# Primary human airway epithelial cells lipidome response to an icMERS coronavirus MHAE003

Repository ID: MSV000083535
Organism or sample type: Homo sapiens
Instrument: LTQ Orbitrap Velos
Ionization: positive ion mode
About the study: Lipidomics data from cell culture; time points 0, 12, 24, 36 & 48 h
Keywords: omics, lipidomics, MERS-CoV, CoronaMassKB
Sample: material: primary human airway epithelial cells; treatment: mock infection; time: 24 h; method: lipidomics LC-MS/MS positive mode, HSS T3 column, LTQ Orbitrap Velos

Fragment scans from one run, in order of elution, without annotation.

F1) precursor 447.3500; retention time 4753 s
149.068 7; 288.091 10;
289.204 100; 289.844 14;
307.361 36; 342.942 6;
362.282 8; 389.440 11;
429.523 29; 431.267 50

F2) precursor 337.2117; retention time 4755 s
171.208 4; 179.089 8;
252.136 4; 253.266 5;
259.252 6; 277.270 22;
291.359 9; 293.283 7;
294.328 5; 319.305 100

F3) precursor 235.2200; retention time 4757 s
132.161 31; 138.166 100;
138.899 11; 179.093 7;
180.229 6; 191.203 6;
192.210 7; 193.201 78;
194.138 6; 217.241 57

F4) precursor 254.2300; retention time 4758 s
138.149 32; 139.124 18;
152.130 21; 181.230 19;
182.233 31; 196.220 69;
197.230 48; 235.283 38;
236.284 100; 237.285 34

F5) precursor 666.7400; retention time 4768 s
352.394 25; 353.397 31;
354.400 4; 356.389 3;
357.392 4; 647.726 22;
648.730 7; 666.741 100

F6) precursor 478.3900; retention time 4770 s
102.128 15; 103.131 4;
109.101 4; 167.993 7;
304.905 14; 322.915 33;
360.838 29; 418.854 7;
419.853 100; 437.862 4

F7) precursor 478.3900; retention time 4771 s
393.272 18; 394.165 7;
419.374 23; 420.197 36;
421.511 12; 431.665 9;
442.373 7; 459.661 18;
460.549 100; 461.454 59

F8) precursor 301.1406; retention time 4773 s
131.115 24; 164.123 19;
171.153 29; 178.170 24;
179.137 62; 185.197 25;
243.270 100; 244.277 57;
245.263 75; 259.281 41

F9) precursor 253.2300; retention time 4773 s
114.147 4; 138.184 41;
139.182 26; 153.175 24;
154.151 28; 194.947 18;
196.239 100; 197.075 7;
211.145 24; 236.266 63

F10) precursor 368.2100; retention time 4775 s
133.161 10; 240.918 6;
284.307 9; 307.099 11;
308.317 47; 309.369 14;
310.239 24; 349.675 10;
350.427 100; 351.423 49

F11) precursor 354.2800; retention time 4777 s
103.109 100; 118.145 30;
118.835 3; 175.145 68;
296.315 1; 326.389 1;
337.340 33; 338.226 1

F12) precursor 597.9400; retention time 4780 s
512.472 18; 513.384 38;
537.820 32; 538.611 30;
540.466 20; 554.040 26;
561.800 17; 579.695 78;
580.701 100; 581.582 82

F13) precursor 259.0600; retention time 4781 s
162.135 100; 162.903 14;
175.165 10; 175.938 9;
177.086 14; 184.063 10;
185.219 81; 200.253 37;
202.161 40; 203.251 26

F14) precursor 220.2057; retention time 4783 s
145.191 36; 146.121 10;
160.117 100; 161.090 35;
164.930 15; 178.203 35;
179.150 14; 192.202 40;
201.225 20; 203.235 51

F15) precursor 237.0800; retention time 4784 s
116.968 36; 134.978 4;
152.989 1; 195.036 100;
237.083 12

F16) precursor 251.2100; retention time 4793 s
124.160 21; 138.180 4;
139.182 11; 154.186 100;
179.210 23; 192.193 6;
193.209 7; 194.217 31;
233.211 34; 234.262 23

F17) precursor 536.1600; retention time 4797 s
149.045 40; 167.055 16;
281.051 53; 299.062 100;
320.919 11; 344.976 14;
359.029 16; 415.036 53;
417.857 29; 476.870 56

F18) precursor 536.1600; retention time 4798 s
281.133 20; 281.961 1;
299.147 1; 476.250 2;
476.998 2; 478.364 2;
503.258 40; 517.787 8;
519.256 100; 519.907 5

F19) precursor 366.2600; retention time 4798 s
109.101 37; 154.120 100;
167.014 27; 175.923 23;
185.881 26; 185.920 24;
221.086 25; 268.302 37;
306.121 25; 348.215 30

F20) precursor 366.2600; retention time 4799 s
281.196 11; 282.301 8;
306.314 17; 307.244 10;
308.276 14; 309.297 10;
322.394 7; 330.304 11;
348.316 100; 349.413 41

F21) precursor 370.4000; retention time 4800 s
195.113 11; 227.264 11;
285.171 21; 286.212 9;
289.061 14; 310.339 40;
312.193 22; 313.292 11;
329.171 30; 353.401 100

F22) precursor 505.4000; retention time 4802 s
431.370 9; 433.497 13;
445.410 19; 446.410 8;
447.525 27; 448.548 8;
462.018 11; 463.487 14;
487.543 100; 497.032 21

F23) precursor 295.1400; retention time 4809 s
138.181 10; 140.143 25;
141.101 4; 178.203 7;
180.213 29; 196.251 31;
237.224 13; 238.296 100;
239.095 6; 277.297 70

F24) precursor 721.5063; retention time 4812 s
95.085 2; 106.911 2;
184.073 100; 185.077 8;
261.142 2; 268.922 2;
278.121 2; 469.195 4;
470.418 2; 595.336 3

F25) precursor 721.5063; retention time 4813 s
184.196 57; 580.679 35;
595.594 47; 597.646 34;
636.143 53; 661.866 38;
662.825 33; 702.876 52;
703.774 100; 704.683 45

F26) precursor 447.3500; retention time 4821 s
141.141 100; 149.148 9;
288.693 28; 307.378 48;
387.415 7; 389.379 16;
411.492 7; 429.480 30;
430.421 18; 431.281 65

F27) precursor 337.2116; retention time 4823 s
168.160 17; 179.194 73;
206.104 12; 235.268 34;
238.277 66; 251.854 42;
278.349 24; 279.313 100;
280.342 53; 293.363 49

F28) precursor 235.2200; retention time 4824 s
132.169 54; 153.190 44;
161.187 11; 164.083 5;
165.153 11; 176.224 16;
177.150 10; 190.214 7;
193.130 100; 194.102 8

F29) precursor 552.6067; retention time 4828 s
534.814 100; 535.804 40

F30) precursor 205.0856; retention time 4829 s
101.127 6; 109.091 12;
132.044 4; 132.832 6;
148.041 7; 149.148 100;
162.004 7; 163.209 66;
164.065 21; 181.963 5

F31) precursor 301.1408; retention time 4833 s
112.971 25; 187.201 12;
231.134 8; 244.255 30;
245.275 16; 258.247 15;
275.042 17; 283.328 100;
287.189 9; 299.368 8

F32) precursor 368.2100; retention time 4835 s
159.206 27; 165.217 29;
172.145 27; 257.112 24;
271.243 24; 279.280 24;
308.320 72; 310.372 100;
325.384 25; 332.698 86

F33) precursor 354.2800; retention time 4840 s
103.098 100; 118.144 33;
175.131 62; 268.830 1;
294.273 3; 295.210 1;
312.303 1; 337.339 32

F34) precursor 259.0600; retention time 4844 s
174.149 11; 185.188 100;
200.200 40; 203.200 12;
213.195 17; 217.260 43;
223.222 13; 229.166 56;
230.272 12; 240.300 31

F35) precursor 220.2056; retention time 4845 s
124.103 10; 133.875 16;
146.189 14; 160.179 100;
161.095 19; 162.156 14;
163.213 25; 178.169 58;
202.174 70; 203.186 59

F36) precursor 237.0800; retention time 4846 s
116.968 35; 134.979 4;
152.989 1; 195.036 100;
237.083 12

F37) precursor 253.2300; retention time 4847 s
98.133 6; 138.163 46;
141.188 16; 153.155 26;
195.217 7; 196.252 84;
197.217 6; 211.130 24;
235.296 100; 236.299 44

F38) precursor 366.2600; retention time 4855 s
92.903 20; 109.101 28;
154.120 100; 158.173 23;
348.215 32

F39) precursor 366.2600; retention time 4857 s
154.162 21; 281.201 34;
282.257 78; 285.350 20;
308.352 39; 309.299 47;
325.330 23; 338.408 25;
349.425 100; 350.385 19

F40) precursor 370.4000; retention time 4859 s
132.092 24; 133.158 51;
195.122 45; 285.208 100;
296.273 63; 310.385 59;
311.263 31; 312.276 36;
328.374 53; 329.230 61

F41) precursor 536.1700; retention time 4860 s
149.045 38; 167.055 17;
281.051 54; 299.061 100;
320.919 10; 344.976 13;
359.028 14; 415.036 55;
417.857 30; 476.870 66

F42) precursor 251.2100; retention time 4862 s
108.000 46; 121.067 31;
134.121 39; 138.111 100;
139.989 82; 175.193 68;
181.210 41; 195.231 59;
208.264 66; 215.267 95

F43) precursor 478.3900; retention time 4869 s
102.128 16; 109.101 4;
123.117 4; 167.994 4;
263.902 4; 304.905 14;
322.914 36; 360.839 30;
418.856 9; 419.852 100

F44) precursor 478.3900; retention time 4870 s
393.230 20; 394.163 10;
418.677 24; 419.426 12;
420.371 36; 421.385 10;
443.488 11; 459.517 22;
460.500 100; 461.439 61

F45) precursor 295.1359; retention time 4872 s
140.170 12; 180.207 32;
181.223 15; 182.233 10;
196.250 33; 220.252 10;
235.281 17; 238.274 100;
277.312 62; 278.310 44

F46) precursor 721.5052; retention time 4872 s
125.000 3; 146.981 3;
184.073 100; 185.076 7;
209.933 2; 469.199 2;
591.521 2; 595.335 2;
607.093 2; 691.144 2

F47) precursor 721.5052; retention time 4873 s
184.160 60; 595.517 72;
597.741 30; 637.005 29;
661.653 32; 663.940 22;
678.609 26; 702.896 61;
703.789 100; 704.571 63

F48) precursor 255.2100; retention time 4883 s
98.134 20; 101.133 13;
125.152 11; 140.995 31;
171.173 13; 180.232 25;
181.152 32; 182.165 14;
184.037 14; 238.235 100

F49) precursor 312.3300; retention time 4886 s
95.103 7; 183.217 6;
209.188 6; 220.239 6;
227.278 39; 253.284 11;
254.159 7; 256.260 8;
294.358 100; 295.349 16

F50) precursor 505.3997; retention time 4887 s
379.723 10; 421.301 10;
445.354 23; 447.454 27;
448.844 8; 461.446 8;
463.349 9; 487.494 100;
488.516 26; 497.404 20

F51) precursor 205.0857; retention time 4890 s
130.086 10; 145.023 12;
146.175 15; 148.155 7;
149.157 68; 161.190 9;
163.069 100; 164.020 26;
187.238 19; 188.194 15

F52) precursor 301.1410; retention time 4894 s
144.997 15; 163.139 14;
187.165 14; 201.160 15;
217.133 20; 245.159 54;
257.117 15; 258.114 45;
267.110 18; 284.305 100

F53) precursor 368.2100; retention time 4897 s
213.227 16; 283.323 36;
294.309 17; 305.328 21;
308.380 100; 309.257 31;
310.308 39; 324.393 27;
326.353 20; 349.423 37

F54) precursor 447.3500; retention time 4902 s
85.107 16; 99.096 20;
141.105 76; 149.073 9;
235.188 11; 289.180 100;
307.195 31; 387.266 10;
429.504 30; 431.239 50

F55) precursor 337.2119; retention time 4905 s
179.123 14; 195.109 7;
205.235 9; 207.198 7;
261.124 6; 277.284 32;
278.295 9; 293.329 8;
319.327 100; 320.339 17

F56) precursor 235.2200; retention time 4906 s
114.144 4; 137.145 10;
138.977 12; 149.184 3;
151.156 4; 193.089 100;
194.088 7; 199.233 4;
206.193 3; 218.203 26

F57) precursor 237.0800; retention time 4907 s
116.968 35; 134.978 4;
152.989 1; 195.036 100;
237.083 12

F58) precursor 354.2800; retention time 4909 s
103.131 100; 118.158 34;
119.124 1; 175.188 57;
266.865 1; 294.290 3;
337.375 34; 338.265 2

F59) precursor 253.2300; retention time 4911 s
98.101 5; 140.186 29;
151.195 4; 179.226 4;
193.221 8; 194.223 5;
195.233 20; 211.076 47;
236.286 100; 236.897 6

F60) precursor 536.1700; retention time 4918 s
149.045 38; 167.055 15;
223.063 10; 281.051 52;
299.062 100; 344.976 13;
359.028 15; 415.036 55;
417.857 27; 476.870 54
